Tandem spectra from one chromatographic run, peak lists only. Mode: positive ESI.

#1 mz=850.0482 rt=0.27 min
strong (>30%): 808.0032
medium (5-30%): 809.0001 810.0112 850.0515
weak (<5%): 154.9977 228.9122 245.9318 248.9191 254.9693 289.9555 299.9316 307.9753 319.9340 357.9561 359.9427 360.9434 502.8200 523.9613 561.9634 563.9611 583.9695 749.9786

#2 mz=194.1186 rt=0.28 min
strong (>30%): 194.1196
medium (5-30%): 84.9608 135.0430 153.9479 164.9860
weak (<5%): 86.9518 102.9486 107.9632 118.9456 127.9603 130.9779 146.9760 146.9980 148.9751 148.9940 149.9576 151.0998 156.9760 166.9825 169.9638 177.0067 182.9998

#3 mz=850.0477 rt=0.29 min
strong (>30%): 807.9983
medium (5-30%): 227.9249 431.9491 675.9734 809.0046 850.0446
weak (<5%): 161.0423 227.0929 248.9152 299.9256 317.9433 319.9551 320.9186 359.9454 411.9492 456.4818 460.0272 583.9573 652.0349 670.4777 807.0353 810.0035

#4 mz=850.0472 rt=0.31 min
strong (>30%): 808.0029
medium (5-30%): 299.9308 319.9377 563.9682 695.9959 809.0082 810.0013 850.0368
weak (<5%): 155.9807 175.9880 227.9218 245.9344 247.9328 258.9595 259.8999 405.4217 412.9597 435.9636 561.8651 665.9692 675.6779 680.5389

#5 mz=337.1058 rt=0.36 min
strong (>30%): 337.1077
medium (5-30%): 138.9771 147.9881 165.8889 168.9482 181.0661 191.0262 202.8970 206.9672 207.9613 225.0697 226.8696 244.9603 258.8923 274.9477 281.2277 289.1001 291.0136 304.8659 308.9009 321.1394 331.2119

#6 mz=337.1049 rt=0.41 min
strong (>30%): 337.1016
medium (5-30%): 84.9666 118.9511 125.0282 127.0494 145.8954 151.0050 156.0134 177.1297 181.0819 198.9146 205.0233 230.1253 247.0477 257.8675 259.1201 274.8804 280.8971 288.9406 291.0657 326.9166 335.2342

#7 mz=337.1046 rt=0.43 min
strong (>30%): 337.1052
medium (5-30%): 113.9852 179.0128 183.8589 195.9291 200.8523 201.0487 203.1419 207.0269 207.0876 209.0757 229.0701 233.9991 244.9382 247.0455 276.8725 277.8896 279.1289 282.1662 313.8971 316.8214 328.8843

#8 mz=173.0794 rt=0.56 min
strong (>30%): 84.9610
medium (5-30%): 89.9408 90.9032 102.9703 108.9366 113.9383 116.9659 120.9801 125.1034 125.9685 125.9864 126.9455 128.9485 131.9303 133.0284 136.9302 143.9972 162.0095 167.9713 173.0825
weak (<5%): 97.9672

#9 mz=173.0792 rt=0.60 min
strong (>30%): 84.9607 173.0783
medium (5-30%): 82.9502 102.9710 105.9352 109.9591 113.9416 118.9438 125.9858 126.9830 128.9563 128.9895 130.9447 139.9631 142.9643 144.0831 145.0038 148.9801 149.9394 150.0182 150.9585 153.9446

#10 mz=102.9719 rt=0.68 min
strong (>30%): 84.9604
medium (5-30%): 85.9659 97.0298 102.9713

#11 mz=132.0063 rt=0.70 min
strong (>30%): 84.9607
medium (5-30%): 75.0114 93.0210 100.0473 102.9721 112.9938 113.0252 115.0150 128.9281 129.9492

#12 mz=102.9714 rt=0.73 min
strong (>30%): 84.9611
medium (5-30%): 79.0193 88.0230 97.0303 102.9722

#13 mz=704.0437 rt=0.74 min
strong (>30%): 644.0089
medium (5-30%): 207.9429 255.9675 280.8788 326.8011 384.9195 426.8512 430.8426 432.8513 466.8016 489.8264 592.4977 602.0246 617.4930 644.5445 645.0189
weak (<5%): 490.0167 557.8723 565.0778 587.7605 664.0811 669.2143

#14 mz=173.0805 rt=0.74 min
strong (>30%): 84.9609
medium (5-30%): 81.0717 85.9393 89.9403 97.0650 102.9737 119.9553 125.9946 126.9443 130.0910 131.9286 143.9977 144.9515 144.9646 146.9397 155.1041 156.9665 160.9543 162.0088 164.0616 166.9864 173.0823

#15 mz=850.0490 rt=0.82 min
strong (>30%): 807.9958
medium (5-30%): 232.9228 245.9384 248.9156 319.9409 320.9145 340.9228 675.9701 808.9933 850.0412
weak (<5%): 175.9919 222.9378 328.9737 375.9101 403.9496 543.9534 564.9707 635.9684 676.0076 740.0001 802.1378 811.0504

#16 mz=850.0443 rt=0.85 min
strong (>30%): 808.0015
medium (5-30%): 164.9563 212.9211 228.9132 232.9196 245.9346 247.9333 283.9521 299.9309 319.9345 328.9625 359.9453 450.5041 558.7944 604.1810 675.9697 808.9988 845.9717 850.0450
weak (<5%): 461.8726 595.0015 622.0556

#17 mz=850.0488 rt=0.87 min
strong (>30%): 808.0009
medium (5-30%): 167.9390 229.9251 230.9427 233.0826 236.9668 246.8455 276.9685 286.0096 304.8678 320.9144 391.9640 638.8867 675.9792 676.9720 765.9774 809.0044 850.0561
weak (<5%): 155.9838 166.9546 319.9309 439.3095

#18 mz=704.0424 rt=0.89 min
strong (>30%): 644.0101
medium (5-30%): 86.0945 296.8073 339.2082 352.9022 390.9743 405.2982 451.3767 468.7077 484.9046 521.8470 555.2951 645.0179 645.1750
weak (<5%): 166.9774 546.7615 577.9370 579.7590 602.0328 603.0192 614.8289 622.0421

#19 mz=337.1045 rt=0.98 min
strong (>30%): 337.1061
medium (5-30%): 116.9623 131.0026 192.0102 200.9124 207.0053 221.1169 239.0268 244.9435 246.9713 247.0476 248.9296 258.9296 259.9662 267.0940 281.1741 282.8523 289.0406 304.3552 313.2167 320.3862 320.9549

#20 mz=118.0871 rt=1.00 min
strong (>30%): 118.0884
medium (5-30%): 105.0078
weak (<5%): 95.0123 98.9747 99.9491 100.0296 100.0412 103.9965

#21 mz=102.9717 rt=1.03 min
strong (>30%): 84.9606
medium (5-30%): 79.0202 88.0263 102.9681

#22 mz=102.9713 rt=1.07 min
strong (>30%): 84.9609
medium (5-30%): 84.9305 88.0216 97.0302

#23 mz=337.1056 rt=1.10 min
strong (>30%): 337.1099
medium (5-30%): 109.1032 121.1022 195.0202 213.9443 225.0430 227.8415 239.1100 243.0536 246.9449 252.8655 276.8315 276.9345 277.1867 288.9050 296.2333 319.2410 326.9380 331.2247

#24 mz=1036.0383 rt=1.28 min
strong (>30%): 115.0372 943.9828
medium (5-30%): 149.0162 188.9139 227.9260 368.9460 451.9858 484.7538 507.5179 527.0212 527.5218 535.5104 536.2908 565.9767 633.2829 657.9547 790.0121 813.6290 849.7109 943.8847 944.9951 997.9320

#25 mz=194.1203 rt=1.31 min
strong (>30%): 164.9867 194.1173
medium (5-30%): 87.0491 88.9540 102.9420 102.9660 109.9612 123.9631 128.9363 128.9879 131.0015 134.9420 135.0416 138.0661 144.9811 148.9496 148.9790 157.0988 164.9528 166.9888 170.9625 171.9709

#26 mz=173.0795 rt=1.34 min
strong (>30%): 84.9604 102.9713
medium (5-30%): 82.9483 85.9650 95.0675 97.0594 110.9351 125.9843 126.9390 126.9939 128.9464 130.9652 131.9532 138.9541 143.9990 145.9931 147.0008 154.9517 154.9705 161.9897 162.0052 167.9540

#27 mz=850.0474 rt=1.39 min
strong (>30%): 807.9979
medium (5-30%): 154.9988 173.0050 229.9243 245.7888 247.9367 339.7916 361.9474 544.7166 583.9695 675.9952 677.9597 697.9779 809.0056 850.0458
weak (<5%): 175.9907 183.9553 247.8954 297.9275 556.8246 655.9683 790.9797

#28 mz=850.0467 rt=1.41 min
strong (>30%): 808.0093
medium (5-30%): 129.0544 182.9732 215.9287 225.9314 227.9267 247.9288 274.9562 324.9242 339.9381 388.9819 431.9475 563.9693 655.9875 675.9800 693.9797 694.6065 698.2708 754.1472 807.8539 809.0027 850.0413

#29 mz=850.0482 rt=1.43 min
strong (>30%): 807.9973 809.0035
medium (5-30%): 83.0237 139.9847 154.9987 165.9442 175.9890 184.9606 233.1730 247.9344 248.9115 254.9421 267.0613 334.9267 341.9363 391.9920 431.9514 458.9361 563.9736 644.0095 675.9832 850.0498

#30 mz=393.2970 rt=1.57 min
strong (>30%): 393.2946
medium (5-30%): 132.9612 140.0001 146.9772 192.0471 203.0380 221.0268 229.0647 234.0440 251.1320 252.8861 265.0266 266.9693 267.1029 299.8828 300.0013 305.0238 313.9382 329.1789 347.4047 349.7336 365.1945

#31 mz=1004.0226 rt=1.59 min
strong (>30%): 943.9937
medium (5-30%): 83.0228 274.9738 413.2691 484.0440 509.0533 749.5994 922.0232 944.9858 947.0129
weak (<5%): 250.9116 427.8539 614.7968 646.3793 810.6301 850.8222 859.8184 945.9778

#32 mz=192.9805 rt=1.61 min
strong (>30%): 107.9603 123.9653 128.9379 145.9325 164.9856
medium (5-30%): 84.9608 105.9341 123.0799 130.9636 132.0060 146.9405 146.9932 149.9918 151.0960 151.9491 155.0244 164.9136 171.9642 176.9408 178.9635 183.0138 190.9629

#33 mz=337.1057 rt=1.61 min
strong (>30%): 337.1032
medium (5-30%): 130.8900 147.9593 153.0407 185.9003 188.9659 203.8450 206.0270 214.9514 216.9597 236.9087 240.9496 243.0043 245.0014 262.9495 266.8997 279.2330 282.8873 288.8790 293.8389 316.9570 319.2338

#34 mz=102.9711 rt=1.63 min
strong (>30%): 84.9610
medium (5-30%): 85.0309 88.0230 97.0311 102.9698

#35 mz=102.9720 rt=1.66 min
strong (>30%): 84.9603
medium (5-30%): 79.0191 88.0232 93.0251 102.9706
weak (<5%): 85.0299

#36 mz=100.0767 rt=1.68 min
strong (>30%): 100.0781
medium (5-30%): 98.9841 99.0454 99.0811 100.0395

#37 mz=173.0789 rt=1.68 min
strong (>30%): 84.9616 125.9887 173.0799
medium (5-30%): 77.0076 80.9502 82.0255 85.9665 95.0852 97.9873 109.9595 121.9497 126.9467 126.9709 131.9322 143.9965 146.9459 146.9993 149.9377 150.0076 154.9347 154.9751 166.9883

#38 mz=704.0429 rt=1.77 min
strong (>30%): 644.0098 645.0154
medium (5-30%): 86.0959 222.8725 240.8746 297.3692 312.9461 350.9272 358.8985 378.7969 415.7864 426.8960 459.2096 522.7750 552.2910 571.8781 602.0263 627.9306 643.9522 655.7263 657.9850 667.2544

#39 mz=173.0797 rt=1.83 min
strong (>30%): 84.9607
medium (5-30%): 82.9473 102.9731 110.9505 113.9401 118.9193 125.9888 127.0389 128.9417 128.9924 140.9513 144.0026 144.9608 144.9783 145.9264 146.0132 150.1483 155.0003 162.9637 165.0067 166.9851 173.0787

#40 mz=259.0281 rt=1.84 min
strong (>30%): 223.0510
medium (5-30%): 84.9615 123.0113 129.0538 131.0023 149.0081 149.0264 163.0771 168.9782 184.0230 184.9894 187.0268 187.9376 195.9239 201.9975 204.9940 211.9926 213.0814 219.9927 222.9954 241.0542 257.2421

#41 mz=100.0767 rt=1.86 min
strong (>30%): 100.0765
medium (5-30%): 82.9397

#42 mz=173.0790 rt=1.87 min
strong (>30%): 84.9610 173.0777
medium (5-30%): 80.9374 102.9704 106.0315 125.9837 126.9423 127.9487 128.9377 130.9402 130.9614 131.0755 131.9588 131.9935 144.9496 147.0033 149.9423 153.9511 154.9326 155.1077 156.9331
weak (<5%): 109.9591

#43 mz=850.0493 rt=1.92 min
strong (>30%): 808.0056
medium (5-30%): 173.9916 229.9203 245.9355 253.9902 257.9389 266.8911 358.9381 406.7812 468.4134 539.2635 563.9601 648.2748 675.9825 677.0038 808.1115 809.0084 810.0037 850.0516
weak (<5%): 212.9121 298.9366 411.9265

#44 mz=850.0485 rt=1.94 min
strong (>30%): 807.9971
medium (5-30%): 228.9097 248.9152 299.9258 562.6554 564.9523 676.9811 758.5908 809.0037 810.0421
weak (<5%): 229.9272 232.9104 243.9371 249.8921 561.9677 577.9031 583.9669 644.0245 665.6341 689.7712 722.9804 807.8894

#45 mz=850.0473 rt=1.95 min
strong (>30%): 808.0013
medium (5-30%): 193.0233 227.9258 232.8594 236.9628 317.9370 319.9279 468.8847 538.7615 556.8121 601.7946 664.0647 675.9837 809.0024 850.0576
weak (<5%): 212.9158 227.9553 237.9822 245.9380 260.8859 299.9348 807.8547

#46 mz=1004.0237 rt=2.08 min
strong (>30%): 943.9954
medium (5-30%): 229.9218 247.9969 343.9529 355.8822 413.5086 447.8579 450.9627 545.9258 616.8167 622.0116 622.7844 693.9539 775.7916 790.7976 812.3024 817.3265 907.8814 944.9890 946.0419 947.0059
weak (<5%): 616.3382

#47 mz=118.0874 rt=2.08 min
strong (>30%): 118.0880
medium (5-30%): 100.9350 101.0294
weak (<5%): 90.9499 99.9428 102.9537 108.9615 114.0470

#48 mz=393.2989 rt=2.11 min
strong (>30%): 393.3011
medium (5-30%): 129.9815 149.0237 166.9705 167.0048 189.0155 215.8706 228.9616 273.9241 284.9437 299.1924 308.8603 309.9006 347.1855 347.3902 348.8638 362.8342 368.9882 376.8989 378.8427 381.1755 382.0055

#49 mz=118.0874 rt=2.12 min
strong (>30%): 118.0878
weak (<5%): 90.9475 100.9316 109.9992 114.9619

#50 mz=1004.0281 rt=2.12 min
strong (>30%): 943.9881
medium (5-30%): 602.8209 637.9631 943.9083 944.9955 945.9883
weak (<5%): 83.0218 191.0210 291.8333 346.8740 373.8976 474.8111 572.7006 585.4564 631.1854 642.8531 685.4048 696.8267 807.7324 808.2776 828.9620 962.9612

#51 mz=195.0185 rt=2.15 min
strong (>30%): 84.9610 105.0290 108.9601 130.9652 132.9086 135.0452 138.0662 148.0878 151.9352 153.9486 166.9849 173.0775 181.1337
medium (5-30%): 90.9038 107.0481 121.9677 123.0452 131.9681 137.0983 148.9785 154.9778 177.0125

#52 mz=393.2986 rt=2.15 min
strong (>30%): 393.3035
medium (5-30%): 123.0866 149.0248 174.9710 175.0050 176.8677 177.0059 187.1349 196.8561 197.0336 208.9939 248.8968 249.0245 250.8672 255.8554 299.0434 332.8336 360.7679 365.1795 366.0027 372.4101
weak (<5%): 316.9939

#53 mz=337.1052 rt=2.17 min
strong (>30%): 81.0688 84.9634 113.0108 115.0392 151.9333 159.9078 162.8986 172.8588 176.2086 177.9904 212.9473 233.0709 235.0512 236.9416 244.9460 271.1046 277.2233 290.8949 311.8756 318.0001 335.1384 335.2698

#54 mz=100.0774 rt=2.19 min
strong (>30%): 100.0765
medium (5-30%): 80.9771

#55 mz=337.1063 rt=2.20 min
strong (>30%): 337.1077
medium (5-30%): 184.0013 193.0052 207.0179 207.9741 212.9025 233.0086 244.8198 244.9932 250.9455 260.8808 260.9823 261.7920 264.9511 268.0867 269.9739 271.1259 279.1557 293.9516 300.8452 320.8991 335.1739

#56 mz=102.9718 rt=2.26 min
strong (>30%): 84.9615
medium (5-30%): 88.0236 102.9735

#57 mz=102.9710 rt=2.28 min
strong (>30%): 84.9600
medium (5-30%): 86.0630 94.0037 97.0295 102.9732
weak (<5%): 88.1146

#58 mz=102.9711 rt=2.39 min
strong (>30%): 84.9603
medium (5-30%): 79.0200 100.0312 102.9708

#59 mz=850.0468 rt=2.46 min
strong (>30%): 807.9992 850.0407
medium (5-30%): 163.9470 263.9130 280.0028 318.9786 319.9439 359.9432 458.7817 473.8679 474.9304 477.0081 564.9787 585.1673 622.7894 647.2542 675.9753 681.9888 688.6791 709.7756 807.9163 809.0111

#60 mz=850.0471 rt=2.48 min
strong (>30%): 807.9976
medium (5-30%): 151.0038 155.0729 245.9432 254.9698 271.9316 298.7588 431.9509 441.3076 543.9611 563.9662 619.7603 625.7578 640.9767 655.9796 658.7112 675.9847 809.0000 850.0348
weak (<5%): 111.9797 309.9631 808.9017

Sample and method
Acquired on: maXis 4G
Run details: run type: blank
Title: Nobel twin study blood plasma
